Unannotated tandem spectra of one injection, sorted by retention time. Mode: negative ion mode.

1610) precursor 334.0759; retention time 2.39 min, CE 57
{(112.985, 100) / (68.995, 78) / (118.466, 14) / (136.413, 13) / (154.725, 12) / (83.227, 12) / (51.837, 12) / (62.000, 12)}

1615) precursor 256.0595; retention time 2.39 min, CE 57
{(196.001, 100) / (86.755, 99) / (119.809, 97) / (68.511, 96) / (135.291, 91) / (67.814, 90)}

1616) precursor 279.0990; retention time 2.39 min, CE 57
{(145.061, 100) / (279.098, 27) / (130.723, 14) / (198.751, 14) / (96.093, 13) / (131.505, 12)}

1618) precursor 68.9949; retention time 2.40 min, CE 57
{(68.995, 100) / (52.944, 3) / (50.968, 3) / (55.129, 3)}

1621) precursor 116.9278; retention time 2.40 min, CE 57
{(116.928, 100) / (99.925, 78) / (73.029, 8) / (89.452, 3)}

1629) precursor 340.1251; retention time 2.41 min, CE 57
{(119.034, 100) / (165.041, 58) / (230.024, 27) / (180.804, 23)}

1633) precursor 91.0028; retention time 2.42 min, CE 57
{(57.473, 100)}

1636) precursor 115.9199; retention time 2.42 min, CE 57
{(115.920, 100) / (99.925, 72) / (111.178, 3) / (56.711, 3) / (74.999, 3) / (50.326, 2) / (70.197, 2) / (107.398, 2) / (57.511, 2) / (63.478, 2) / (62.657, 2)}

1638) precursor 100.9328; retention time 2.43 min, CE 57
{(100.933, 100) / (84.108, 19)}

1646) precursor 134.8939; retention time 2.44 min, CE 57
{(134.894, 100) / (99.925, 24)}

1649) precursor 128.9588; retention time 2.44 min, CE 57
{(124.184, 100) / (79.280, 69) / (53.438, 66) / (57.134, 63) / (61.383, 63)}

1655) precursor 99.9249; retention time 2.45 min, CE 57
{(99.925, 100) / (87.787, 3) / (70.852, 3) / (56.468, 3) / (95.657, 2)}

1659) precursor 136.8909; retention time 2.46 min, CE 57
{(136.891, 100) / (99.925, 18) / (93.034, 7)}

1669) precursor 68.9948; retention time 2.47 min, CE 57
{(68.995, 100) / (52.875, 3)}

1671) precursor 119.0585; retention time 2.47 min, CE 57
{(72.992, 100) / (75.008, 65) / (73.029, 22) / (71.013, 7)}

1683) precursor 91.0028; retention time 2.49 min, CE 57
{(59.020, 100) / (64.166, 93) / (60.850, 90)}

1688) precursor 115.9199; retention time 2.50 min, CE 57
{(115.920, 100) / (99.925, 71)}

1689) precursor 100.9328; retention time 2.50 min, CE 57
{(100.933, 100) / (83.930, 8)}

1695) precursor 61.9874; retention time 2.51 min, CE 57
{(61.987, 100) / (57.186, 1)}

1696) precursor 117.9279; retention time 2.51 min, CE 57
{(117.928, 100) / (100.925, 72) / (101.923, 5) / (57.325, 4)}

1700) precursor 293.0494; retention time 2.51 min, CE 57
{(68.995, 100) / (112.985, 84) / (289.305, 14) / (164.112, 14)}

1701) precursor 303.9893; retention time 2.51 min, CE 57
{(296.960, 100) / (89.001, 95) / (64.052, 94) / (124.071, 83) / (129.049, 75)}

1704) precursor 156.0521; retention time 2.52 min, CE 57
{(96.019, 100) / (69.008, 19) / (67.097, 9) / (110.135, 9)}

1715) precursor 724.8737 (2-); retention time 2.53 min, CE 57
{(112.985, 100) / (302.545, 48) / (316.948, 42) / (248.959, 38) / (302.581, 32) / (1137.260, 29) / (1010.499, 29) / (119.318, 25) / (147.167, 24) / (115.229, 22)}

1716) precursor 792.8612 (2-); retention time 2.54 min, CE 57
{(112.985, 100) / (384.936, 29) / (316.947, 27) / (248.961, 25) / (452.921, 23) / (180.974, 18) / (1036.927, 17) / (1234.496, 17) / (854.402, 16) / (254.915, 16) / (242.590, 16) / (657.052, 15)}

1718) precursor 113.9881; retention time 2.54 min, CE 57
{(97.930, 100) / (69.998, 55) / (58.173, 36)}

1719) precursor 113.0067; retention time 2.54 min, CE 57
{(68.995, 100) / (97.275, 5) / (74.976, 5) / (76.611, 4) / (60.233, 4) / (56.211, 4) / (56.827, 4) / (90.397, 4)}

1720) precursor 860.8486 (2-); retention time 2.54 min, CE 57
{(384.936, 100) / (302.571, 100) / (1180.884, 64) / (362.603, 60) / (179.439, 58) / (1284.345, 56) / (363.484, 55) / (179.633, 54)}

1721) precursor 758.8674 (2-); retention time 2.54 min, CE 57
{(112.985, 100) / (540.196, 49) / (382.235, 48) / (136.297, 44) / (156.783, 44) / (133.198, 43) / (358.323, 43) / (193.190, 40) / (106.234, 37)}

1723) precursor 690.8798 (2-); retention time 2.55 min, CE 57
{(112.985, 100) / (936.386, 79) / (170.084, 53) / (136.189, 46) / (257.745, 43) / (395.298, 41)}

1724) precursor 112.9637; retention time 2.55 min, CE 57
{(68.995, 100) / (100.732, 12) / (58.484, 11) / (58.592, 10) / (60.559, 10) / (62.941, 9) / (53.607, 9)}

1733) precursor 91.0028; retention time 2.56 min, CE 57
{(85.591, 100) / (56.933, 91) / (64.670, 87) / (53.433, 83) / (78.180, 79)}

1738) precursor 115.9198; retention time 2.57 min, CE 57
{(115.920, 100) / (99.925, 83) / (57.038, 2) / (66.033, 2)}

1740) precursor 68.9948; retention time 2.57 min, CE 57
{(68.995, 100) / (55.056, 6)}

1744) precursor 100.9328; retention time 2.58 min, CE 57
{(100.933, 100) / (70.942, 11)}

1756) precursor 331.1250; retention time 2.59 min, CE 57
{(270.066, 100) / (200.979, 88) / (61.084, 74)}

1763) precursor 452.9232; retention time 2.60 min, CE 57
{(225.227, 100) / (80.961, 98) / (57.936, 96) / (138.119, 96)}

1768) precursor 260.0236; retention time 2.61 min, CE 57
{(260.023, 100) / (180.066, 36) / (119.049, 34) / (79.956, 31) / (93.033, 21) / (152.118, 12) / (227.760, 12) / (116.056, 12) / (56.962, 10) / (78.103, 9) / (99.924, 9)}

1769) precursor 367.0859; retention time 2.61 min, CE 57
{(112.985, 100) / (68.995, 74) / (278.221, 35) / (228.864, 33)}

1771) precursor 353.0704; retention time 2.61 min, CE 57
{(112.985, 100) / (68.995, 86) / (240.801, 14) / (149.045, 13) / (150.925, 13) / (225.758, 13) / (69.049, 11)}

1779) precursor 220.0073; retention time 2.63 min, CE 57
{(135.029, 100) / (75.008, 32) / (61.987, 11) / (220.007, 10) / (101.923, 8) / (152.176, 5) / (72.992, 5) / (130.164, 4) / (89.003, 4) / (117.855, 4)}

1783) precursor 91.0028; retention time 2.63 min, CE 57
{(59.360, 100) / (67.492, 76) / (55.721, 76)}

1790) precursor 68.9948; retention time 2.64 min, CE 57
{(68.995, 100) / (63.983, 4) / (66.129, 4) / (66.594, 4)}

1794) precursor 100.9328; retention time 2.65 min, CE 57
{(100.933, 100) / (54.937, 22)}

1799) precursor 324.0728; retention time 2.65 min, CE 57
{(148.041, 100) / (113.024, 84) / (324.072, 42) / (69.945, 32) / (86.097, 31)}

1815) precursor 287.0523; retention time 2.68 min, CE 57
{(111.019, 100) / (51.857, 3) / (130.807, 3) / (217.631, 3) / (248.879, 3) / (205.866, 3)}

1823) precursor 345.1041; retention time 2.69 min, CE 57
{(165.040, 100) / (75.008, 37) / (126.514, 23) / (91.924, 22) / (93.593, 21)}

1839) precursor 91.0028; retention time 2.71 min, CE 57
{(53.782, 100) / (55.236, 99) / (58.789, 91) / (85.413, 88)}

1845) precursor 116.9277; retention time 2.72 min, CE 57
{(116.928, 100) / (99.925, 74) / (73.028, 3) / (53.343, 2)}

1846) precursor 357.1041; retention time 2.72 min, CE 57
{(165.040, 100) / (113.023, 80) / (276.202, 78) / (90.110, 63)}

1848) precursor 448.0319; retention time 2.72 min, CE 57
{(99.925, 100) / (448.031, 70) / (390.375, 26) / (84.073, 24) / (84.008, 23)}

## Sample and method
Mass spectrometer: Thermo Q Exactive HF hybrid Orbitrap
Preparation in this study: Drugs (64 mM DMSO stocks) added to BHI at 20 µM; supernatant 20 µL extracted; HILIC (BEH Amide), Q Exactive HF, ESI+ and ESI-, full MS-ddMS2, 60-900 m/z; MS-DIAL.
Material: bacterial growth medium
Run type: medium control
Medium: Brain Heart Infusion
This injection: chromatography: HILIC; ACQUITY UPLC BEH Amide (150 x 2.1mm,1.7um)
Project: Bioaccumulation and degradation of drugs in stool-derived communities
